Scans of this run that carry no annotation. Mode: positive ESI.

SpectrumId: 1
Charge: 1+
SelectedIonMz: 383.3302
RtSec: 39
mz_array: [123.120,157.152,163.212,173.061,175.109,177.197,201.255,271.201,297.958,301.021,302.706,321.932,322.941,325.175,325.846,327.260,337.297,339.107,347.035,355.392,365.351,366.411]
intensity_array: [6,9,10,13,6,10,13,8,13,16,6,5,23,17,10,6,8,6,5,11,100,6]

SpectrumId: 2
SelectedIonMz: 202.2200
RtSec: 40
mz_array: [142.185,142.967,160.003,184.217,185.158]
intensity_array: [51,4,5,100,19]

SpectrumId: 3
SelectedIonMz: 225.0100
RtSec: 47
mz_array: [105.050,107.004,111.141,123.132,147.833,165.181,166.149,167.052,179.220,184.123,184.988,189.186,193.019,207.177]
intensity_array: [12,6,4,4,4,10,6,23,13,3,5,11,11,100]

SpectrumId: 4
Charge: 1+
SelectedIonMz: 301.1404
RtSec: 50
mz_array: [122.836,125.023,128.862,128.954,143.991,148.946,173.862,204.940,218.865,229.239,240.232,301.143]
intensity_array: [1,1,1,4,1,1,1,3,2,1,3,100]

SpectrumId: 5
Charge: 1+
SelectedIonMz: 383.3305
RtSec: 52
mz_array: [107.016,139.149,213.235,223.100,224.971,238.249,247.251,251.086,267.220,285.278,298.902,306.911,308.251,317.274,322.889,325.214,338.946,339.956,346.977,355.355,365.269,366.251]
intensity_array: [16,10,34,19,9,10,25,8,13,22,23,10,8,8,48,41,11,16,32,24,100,21]

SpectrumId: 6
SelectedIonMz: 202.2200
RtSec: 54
mz_array: [159.147,184.201,185.156]
intensity_array: [6,100,14]

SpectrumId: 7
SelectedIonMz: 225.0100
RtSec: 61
mz_array: [105.120,114.882,137.140,145.044,147.019,155.175,165.076,166.844,179.231,181.133,183.086,207.223]
intensity_array: [17,10,5,4,6,4,17,43,26,18,9,100]

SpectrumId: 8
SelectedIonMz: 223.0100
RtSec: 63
mz_array: [124.160,149.064,163.142,164.050,164.986,177.199,181.945,187.205,194.980,196.915,204.105,205.146,207.050]
intensity_array: [6,4,20,11,30,11,4,15,5,8,6,100,4]

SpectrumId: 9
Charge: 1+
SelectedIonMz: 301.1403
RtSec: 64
mz_array: [119.093,128.953,141.014,144.928,196.072,204.939,217.115,218.866,240.232,294.121,301.143]
intensity_array: [1,5,1,1,1,2,1,1,4,1,100]

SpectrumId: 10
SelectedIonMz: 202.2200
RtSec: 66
mz_array: [129.122,160.093,161.046,176.096,184.151,185.189]
intensity_array: [7,10,8,5,100,5]

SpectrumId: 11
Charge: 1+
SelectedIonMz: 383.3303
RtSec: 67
mz_array: [105.136,136.960,157.176,159.126,163.212,211.783,225.247,227.024,245.301,285.315,296.983,300.931,321.241,322.949,325.164,329.269,339.267,341.853,348.276,357.181,365.295,366.273]
intensity_array: [7,5,17,8,11,7,11,6,7,8,8,11,17,31,40,4,7,5,6,16,100,19]

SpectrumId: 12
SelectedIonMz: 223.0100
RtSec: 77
mz_array: [117.146,123.111,147.034,149.059,151.178,153.824,164.109,165.025,167.191,177.158,182.979,187.193,205.161,207.050]
intensity_array: [4,4,7,15,13,5,5,29,5,19,8,8,100,24]

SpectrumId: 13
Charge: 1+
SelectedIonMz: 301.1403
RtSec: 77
mz_array: [100.002,113.012,116.888,128.954,170.181,192.905,204.938,206.112,208.040,214.223,218.864,240.231,250.113,301.143]
intensity_array: [1,1,1,4,1,1,2,1,1,1,2,2,1,100]

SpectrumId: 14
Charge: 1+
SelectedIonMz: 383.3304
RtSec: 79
mz_array: [95.043,121.112,122.998,173.099,185.185,199.251,225.251,247.260,257.278,268.792,295.216,297.675,301.070,322.917,324.047,324.957,341.300,348.410,355.791,358.067,365.334,366.410]
intensity_array: [9,10,8,7,8,13,11,11,7,11,11,7,19,18,13,27,8,8,22,7,100,14]

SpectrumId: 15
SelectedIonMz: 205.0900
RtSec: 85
mz_array: [121.127,145.127,146.875,149.010,159.174,162.894]
intensity_array: [5,16,18,100,12,11]

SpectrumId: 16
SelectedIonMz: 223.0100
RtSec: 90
mz_array: [109.137,113.055,123.150,136.039,137.987,139.144,140.176,163.182,165.027,177.112,179.105,182.907,195.183,205.104]
intensity_array: [21,3,7,8,9,17,6,16,32,16,5,4,26,100]

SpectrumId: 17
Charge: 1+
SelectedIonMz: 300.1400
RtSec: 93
mz_array: [119.132,136.977,141.926,199.101,215.087,227.262,240.953,242.161,246.280,254.273,256.141,258.096,274.097,275.113,282.189,283.356]
intensity_array: [6,4,7,4,15,10,18,15,10,17,10,8,4,8,43,100]

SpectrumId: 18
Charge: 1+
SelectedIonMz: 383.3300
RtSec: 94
mz_array: [131.122,148.133,177.178,189.156,203.256,211.224,219.275,253.245,271.136,285.235,298.014,299.053,300.869,323.068,325.173,333.276,339.020,343.113,355.365,357.115,365.335,366.344]
intensity_array: [14,7,7,16,5,6,5,10,8,10,7,8,9,15,45,8,27,8,10,7,100,29]

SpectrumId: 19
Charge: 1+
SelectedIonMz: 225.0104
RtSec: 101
mz_array: [125.130,129.133,153.027,155.184,165.123,166.106,167.114,168.193,179.214,181.169,182.203,183.168,189.241,197.141,207.088,208.114]
intensity_array: [13,7,11,15,28,19,100,23,13,9,8,8,51,14,66,11]

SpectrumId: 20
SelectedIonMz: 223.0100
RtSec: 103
mz_array: [58.994,122.044,125.143,135.046,135.930,138.936,149.020,163.097,164.087,165.063,177.102,179.220,181.105,187.160,197.779,205.123]
intensity_array: [4,8,14,5,5,4,9,14,10,81,25,10,12,15,9,100]

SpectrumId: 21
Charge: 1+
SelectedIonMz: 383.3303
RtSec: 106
mz_array: [173.035,175.178,177.148,183.027,201.791,207.224,209.177,253.292,273.024,281.229,287.108,293.274,298.950,322.099,323.241,324.171,325.129,333.260,339.133,341.402,356.957,365.336]
intensity_array: [7,12,8,8,8,12,7,11,10,12,10,7,8,7,37,21,43,8,7,18,20,100]

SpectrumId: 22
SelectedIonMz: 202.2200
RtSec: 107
mz_array: [143.001,145.899,158.146,184.196,185.099]
intensity_array: [3,4,5,100,6]

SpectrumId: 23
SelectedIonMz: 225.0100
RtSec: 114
mz_array: [84.116,137.047,141.165,147.109,165.115,166.131,167.038,183.214,185.054,189.206,193.176,197.175,207.087,207.858]
intensity_array: [9,22,5,6,14,13,50,11,4,16,6,14,100,9]

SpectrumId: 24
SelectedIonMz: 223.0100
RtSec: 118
mz_array: [81.113,95.105,111.087,117.058,123.022,133.178,136.109,145.074,165.020,167.142,177.077,178.122,179.225,181.131,184.892,185.778,191.062,195.051,205.189,206.933]
intensity_array: [5,5,4,23,10,7,12,5,37,24,15,24,13,22,5,5,12,22,100,8]

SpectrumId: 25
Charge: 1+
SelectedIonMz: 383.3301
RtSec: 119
mz_array: [137.146,197.208,203.165,215.176,224.969,243.277,271.175,297.371,298.201,299.073,307.257,309.085,312.181,323.140,324.266,325.064,339.996,340.957,347.228,355.352,365.301,366.367]
intensity_array: [9,10,7,9,9,11,14,8,9,8,8,10,17,19,17,13,6,11,8,8,100,29]

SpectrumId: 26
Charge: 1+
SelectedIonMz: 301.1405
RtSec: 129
mz_array: [148.840,158.088,164.921,167.816,179.888,180.894,240.231,240.905,243.036,301.143]
intensity_array: [1,1,3,1,1,6,3,2,2,100]

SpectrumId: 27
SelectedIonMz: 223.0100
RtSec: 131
mz_array: [93.092,135.005,145.116,165.043,177.226,179.145,187.228,195.182,197.109]
intensity_array: [6,7,9,100,53,10,10,8,9]

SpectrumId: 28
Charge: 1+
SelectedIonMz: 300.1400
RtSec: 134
mz_array: [98.072,142.871,222.775,240.092,240.962,242.084,256.934,264.026,265.009,267.959,272.074,283.192]
intensity_array: [4,3,3,4,18,4,7,18,4,5,14,100]

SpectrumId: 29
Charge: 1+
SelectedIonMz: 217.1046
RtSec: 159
mz_array: [83.086,89.022,110.978,128.997,132.029,133.172,137.073,147.043,151.072,155.096,157.026,158.035,158.952,161.011,173.120,175.201,176.089,181.211,185.226,188.223,199.195,200.005]
intensity_array: [10,5,8,8,8,12,16,18,10,25,14,100,11,14,33,20,22,14,9,8,94,9]

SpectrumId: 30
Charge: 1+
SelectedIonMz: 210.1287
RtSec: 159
mz_array: [149.079,150.085,151.091,151.123,164.123,191.089,192.096,193.102,210.128]
intensity_array: [4,18,7,8,4,26,100,45,15]

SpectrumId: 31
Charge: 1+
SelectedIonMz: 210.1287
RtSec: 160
mz_array: [191.084,192.100,193.091]
intensity_array: [29,100,49]

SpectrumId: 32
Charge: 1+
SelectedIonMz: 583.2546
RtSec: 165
mz_array: [295.226,296.118,297.112,298.098,299.134,539.196,565.359,566.296]
intensity_array: [6,5,100,7,9,8,15,12]

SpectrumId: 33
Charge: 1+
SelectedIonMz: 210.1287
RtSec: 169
mz_array: [100.112,149.079,150.085,151.091,151.123,164.123,191.090,192.096,193.102,193.134,210.128]
intensity_array: [3,4,17,6,18,4,28,100,49,4,24]

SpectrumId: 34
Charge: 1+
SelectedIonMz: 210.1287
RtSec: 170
mz_array: [191.099,192.092,193.118]
intensity_array: [39,100,53]

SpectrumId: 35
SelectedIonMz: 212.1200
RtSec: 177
mz_array: [95.909,100.075,119.092,121.124,128.124,140.139,153.151,154.066,155.166,179.170,194.159,195.199]
intensity_array: [9,9,9,8,16,38,100,29,8,11,56,42]

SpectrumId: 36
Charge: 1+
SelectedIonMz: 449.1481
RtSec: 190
mz_array: [111.035,128.954,149.837,191.119,240.140,260.992,280.310,337.024,392.906,393.086,449.147]
intensity_array: [6,39,5,6,6,12,6,51,6,100,18]

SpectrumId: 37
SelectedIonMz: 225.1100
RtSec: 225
mz_array: [55.070,99.128,109.090,109.960,111.128,120.970,123.161,127.122,134.897,137.169,139.014,145.168,147.182,153.145,166.119,167.037,169.138,180.203,207.209,210.818]
intensity_array: [24,31,8,4,17,6,15,7,10,12,11,4,7,71,13,7,6,11,100,5]

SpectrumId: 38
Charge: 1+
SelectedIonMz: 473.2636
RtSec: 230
mz_array: [177.144,199.084,208.066,312.342,347.346,357.319,375.310,391.013,397.107,401.156,409.024,412.986,413.756,415.340,416.032,417.203,429.153,437.304,446.694,450.093,455.146,456.332]
intensity_array: [6,9,7,5,6,9,6,10,6,7,7,20,15,50,9,100,18,31,8,5,80,23]

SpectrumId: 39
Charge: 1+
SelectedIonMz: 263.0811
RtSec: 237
mz_array: [104.992,128.954,132.138,133.102,164.921,180.987,199.990,204.940,245.225,263.082]
intensity_array: [44,10,7,2,2,3,2,18,8,100]

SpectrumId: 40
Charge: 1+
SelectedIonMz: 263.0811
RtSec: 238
mz_array: [123.109,132.036,133.148,149.084,151.180,163.096,165.050,175.185,183.227,187.108,189.171,203.236,204.971,217.182,218.054,221.038,227.126,239.210,245.188]
intensity_array: [4,49,12,4,7,6,12,8,4,8,5,7,4,10,3,14,5,3,100]

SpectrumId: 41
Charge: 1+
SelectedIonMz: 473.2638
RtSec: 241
mz_array: [221.192,281.101,357.265,360.201,361.134,371.166,372.199,387.982,401.033,409.292,413.065,414.011,415.119,417.221,428.936,432.050,436.101,437.388,441.732,445.247,454.342,455.275]
intensity_array: [7,6,11,6,6,7,5,11,5,6,22,5,37,100,9,8,9,31,5,5,18,32]

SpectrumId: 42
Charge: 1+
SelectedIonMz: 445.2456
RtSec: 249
mz_array: [275.200,328.241,333.389,341.044,359.081,363.049,373.120,385.231,386.998,403.479,409.232,419.077,427.340,428.231,429.112,437.201]
intensity_array: [4,3,4,4,3,6,4,18,38,4,27,4,46,9,100,4]

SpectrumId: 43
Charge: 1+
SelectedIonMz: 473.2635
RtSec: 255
mz_array: [251.172,324.991,357.299,369.445,371.288,388.082,391.241,394.085,413.032,414.013,415.232,417.277,428.669,429.353,431.248,432.060,437.353,453.532,454.540,455.384,456.432,464.865]
intensity_array: [8,6,6,10,6,10,21,7,20,14,36,100,9,25,9,6,53,5,16,83,20,14]

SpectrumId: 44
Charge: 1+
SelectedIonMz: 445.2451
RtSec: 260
mz_array: [307.160,329.014,331.227,339.362,341.157,363.128,383.449,385.140,387.140,391.280,399.312,401.095,403.322,404.061,404.869,409.257,427.177,429.025,436.916]
intensity_array: [3,7,5,5,6,6,4,22,14,7,12,12,3,3,4,35,75,100,4]

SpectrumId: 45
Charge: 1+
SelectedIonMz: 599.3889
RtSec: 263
mz_array: [159.056,166.109,184.169,216.100,242.282,298.200,302.209,367.301,385.381,416.359,459.322,467.367,499.320,500.436,540.756,581.438]
intensity_array: [5,5,64,80,5,81,35,4,20,4,12,33,100,4,3,5]

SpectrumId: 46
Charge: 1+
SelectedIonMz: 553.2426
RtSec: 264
mz_array: [419.052,468.314,471.131,493.099,495.144,508.942,513.117,517.234,535.233]
intensity_array: [3,3,5,10,100,7,4,4,19]

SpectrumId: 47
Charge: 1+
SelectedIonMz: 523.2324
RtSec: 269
mz_array: [206.975,335.217,351.257,390.752,409.130,425.122,438.026,438.815,441.297,463.021,464.106,465.215,479.265,481.046,490.901,496.948,504.606,505.297,506.255,507.071,511.688,514.295]
intensity_array: [12,23,12,13,16,17,14,23,18,56,18,100,31,19,12,22,46,85,16,16,14,14]

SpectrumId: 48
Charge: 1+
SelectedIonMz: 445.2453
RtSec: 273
mz_array: [269.147,333.235,335.238,341.084,343.366,347.215,363.040,381.460,385.324,387.042,399.391,401.283,409.295,417.361,426.365,427.288,428.158,429.088,436.850,439.085]
intensity_array: [5,5,3,7,3,7,8,6,7,18,7,6,27,3,10,82,10,100,17,3]

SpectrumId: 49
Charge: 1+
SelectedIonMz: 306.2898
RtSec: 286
mz_array: [107.078,121.015,122.919,149.112,167.041,185.187,201.235,207.212,208.178,221.022,232.089,234.129,238.763,244.983,246.207,247.242,248.194,265.317,270.252,282.905,288.258,289.133]
intensity_array: [74,13,8,35,19,19,16,82,18,17,11,15,7,21,41,68,9,29,35,11,100,40]

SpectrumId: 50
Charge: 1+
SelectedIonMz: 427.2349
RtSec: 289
mz_array: [101.026,111.109,129.075,173.220,269.237,287.266,299.282,310.200,317.226,339.246,342.208,343.250,345.119,351.214,367.124,368.118,368.992,383.158,386.395,391.372,409.261,410.306]
intensity_array: [5,8,19,5,100,33,5,5,5,5,7,10,8,7,20,6,21,14,7,6,85,17]

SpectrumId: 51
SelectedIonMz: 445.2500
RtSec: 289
mz_array: [128.953,143.096,166.976,176.953,214.869,233.866,335.305,337.056,340.765,341.018,359.029,382.430,409.308,427.320,432.686]
intensity_array: [34,16,19,18,20,19,20,20,18,48,45,19,50,100,18]

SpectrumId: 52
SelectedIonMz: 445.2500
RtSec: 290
mz_array: [139.097,301.292,302.831,325.208,333.132,349.138,361.087,362.995,373.254,385.230,385.927,387.040,391.346,399.333,401.204,403.070,409.387,413.294,427.278,428.376,429.103,436.888]
intensity_array: [3,3,10,4,8,5,3,6,3,29,4,23,5,16,13,4,30,4,99,8,100,15]

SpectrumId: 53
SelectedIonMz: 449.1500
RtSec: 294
mz_array: [128.953,147.116,260.992,337.023,393.086,449.148]
intensity_array: [4,4,40,32,96,100]

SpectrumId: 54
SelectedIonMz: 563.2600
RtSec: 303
mz_array: [341.098,357.378,381.114,432.323,478.039,479.023,479.932,481.121,487.019,503.244,504.114,504.953,506.135,507.218,519.219,525.494,527.415,537.057,544.606,545.274,545.977,546.890]
intensity_array: [9,16,8,7,22,13,7,7,11,48,9,55,14,100,21,6,21,10,15,46,17,16]

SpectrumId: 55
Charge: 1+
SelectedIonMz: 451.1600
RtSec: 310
mz_array: [331.177,387.160,395.080,433.099]
intensity_array: [6,50,100,44]

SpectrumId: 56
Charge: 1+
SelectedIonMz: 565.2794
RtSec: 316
mz_array: [451.413,465.829,480.442,483.222,505.143,507.240,508.580,509.292,520.816,521.602,523.225,528.993,547.215,548.218]
intensity_array: [4,3,6,4,10,10,7,100,3,5,4,3,27,16]

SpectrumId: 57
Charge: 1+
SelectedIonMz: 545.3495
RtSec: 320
mz_array: [323.203,345.123,373.205,375.261,377.290,385.063,387.202,451.185,460.436,461.182,463.122,469.429,485.126,487.256,489.251,501.228,502.110,509.422,519.078,527.444,528.330,537.034]
intensity_array: [32,11,15,23,44,16,14,13,11,21,20,12,41,90,54,18,14,14,15,100,40,14]

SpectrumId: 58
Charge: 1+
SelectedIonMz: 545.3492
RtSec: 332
mz_array: [323.202,345.238,377.339,433.185,457.497,460.223,461.197,463.044,473.196,475.729,485.219,486.189,487.222,501.295,508.979,509.826,510.541,513.355,519.120,526.434,527.323,528.076]
intensity_array: [12,16,20,13,9,43,9,13,18,14,16,12,24,30,22,9,9,11,12,18,100,32]

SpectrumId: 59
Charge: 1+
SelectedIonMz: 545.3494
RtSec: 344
mz_array: [155.104,184.011,185.223,186.186,345.208,362.988,373.273,375.174,377.402,417.317,460.928,463.158,485.141,487.175,499.500,501.865,509.455,526.474,527.399,528.345,536.808,538.690]
intensity_array: [9,22,12,11,14,9,9,16,18,10,20,16,36,91,12,30,17,37,100,37,13,15]

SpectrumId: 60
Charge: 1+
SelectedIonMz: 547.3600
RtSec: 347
mz_array: [251.195,305.297,323.229,427.218,431.300,432.390,455.263,462.509,465.107,487.280,488.200,489.298,493.738,501.379,503.151,505.523,521.046,529.212,530.336,532.065,538.588,539.422]
intensity_array: [4,7,4,5,4,4,4,12,6,8,5,12,5,3,11,4,4,45,100,6,13,10]

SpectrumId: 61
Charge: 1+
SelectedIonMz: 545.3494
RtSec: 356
mz_array: [184.128,185.043,186.142,265.268,345.226,358.115,409.361,420.505,456.239,460.332,463.167,483.442,484.240,485.281,486.218,487.272,501.444,503.278,509.471,526.306,527.327,528.362]
intensity_array: [19,8,13,4,11,5,4,4,6,6,6,6,6,13,8,21,6,7,9,100,100,5]

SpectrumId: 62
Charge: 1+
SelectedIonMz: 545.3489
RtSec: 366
mz_array: [124.996,184.062,320.207,329.380,345.165,387.164,397.064,415.342,460.374,468.523,474.743,483.134,484.299,487.109,489.499,503.250,509.407,524.159,526.393,527.354,528.209,531.163]
intensity_array: [10,45,10,22,26,22,16,10,31,10,12,39,22,29,11,10,23,12,52,100,15,14]

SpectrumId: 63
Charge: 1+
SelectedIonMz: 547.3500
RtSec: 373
mz_array: [279.256,323.179,371.195,443.188,444.251,452.696,473.198,475.719,487.373,488.331,489.212,490.482,495.894,503.192,506.276,507.167,510.194,511.380,521.084,529.534,530.475,538.607]
intensity_array: [6,5,16,6,5,9,6,8,20,8,8,5,7,6,8,8,6,6,6,83,100,14]

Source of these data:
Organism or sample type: Homo sapiens
Mass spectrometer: LTQ Velos ETD
Method: LC-MS/MS lipidomics, positive mode
Clinical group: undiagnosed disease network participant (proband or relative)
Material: blood plasma
Study: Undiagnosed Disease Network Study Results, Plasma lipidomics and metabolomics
